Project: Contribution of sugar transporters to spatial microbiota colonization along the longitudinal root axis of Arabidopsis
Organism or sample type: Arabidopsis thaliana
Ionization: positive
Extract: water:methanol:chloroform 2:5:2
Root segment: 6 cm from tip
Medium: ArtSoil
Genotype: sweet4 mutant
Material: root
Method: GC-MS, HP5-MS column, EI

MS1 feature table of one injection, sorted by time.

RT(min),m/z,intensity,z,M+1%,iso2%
21.84,295.0,2.1e3,-,-,-
21.93,315.0,2.1e3,-,-,-
21.95,189.0,1.4e4,-,-,-
21.95,157.0,1.2e4,-,-,-
21.95,203.0,1.1e4,-,-,-
21.95,155.1,9.2e3,-,-,-
21.95,230.1,6.9e3,-,-,-
21.95,252.1,6.3e3,-,-,-
21.95,101.0,5.2e3,-,-,-
21.95,115.0,4.8e3,-,-,-
21.95,234.1,4.6e3,-,-,-
21.95,116.0,4.6e3,-,-,-
21.95,89.0,4.5e3,-,-,-
21.95,183.0,4.0e3,1,15,29
21.95,132.0,4.0e3,-,-,-
21.95,317.1,4.0e3,-,-,-
21.95,223.1,3.9e3,-,-,-
21.95,109.0,3.6e3,-,-,-
21.95,134.0,3.6e3,-,-,-
21.95,141.0,3.4e3,-,-,-
21.95,201.0,2.8e3,-,-,-
21.95,158.0,2.5e3,-,-,-
21.95,215.0,2.4e3,-,-,-
21.95,242.1,2.1e3,-,-,-
21.95,347.1,1.9e3,1,37,-
21.95,258.1,1.8e3,-,-,-
21.95,331.1,1.7e4,1,37,28
21.95,229.1,1.6e4,-,-,-
21.95,149.0,1.6e4,1,18,-
21.95,231.1,1.4e4,-,-,-
21.95,232.1,1.4e4,-,-,-
21.95,293.1,1.3e4,-,-,-
21.95,235.1,1.3e4,-,-,-
21.95,305.1,1.1e4,1,35,27
21.95,294.1,1.1e4,-,-,-
21.95,236.1,9.3e3,-,-,-
21.95,192.0,8.7e3,-,-,-
21.95,143.0,8.5e3,1,16,-
21.95,241.1,6.5e3,-,-,-
21.95,257.1,6.0e3,-,-,-
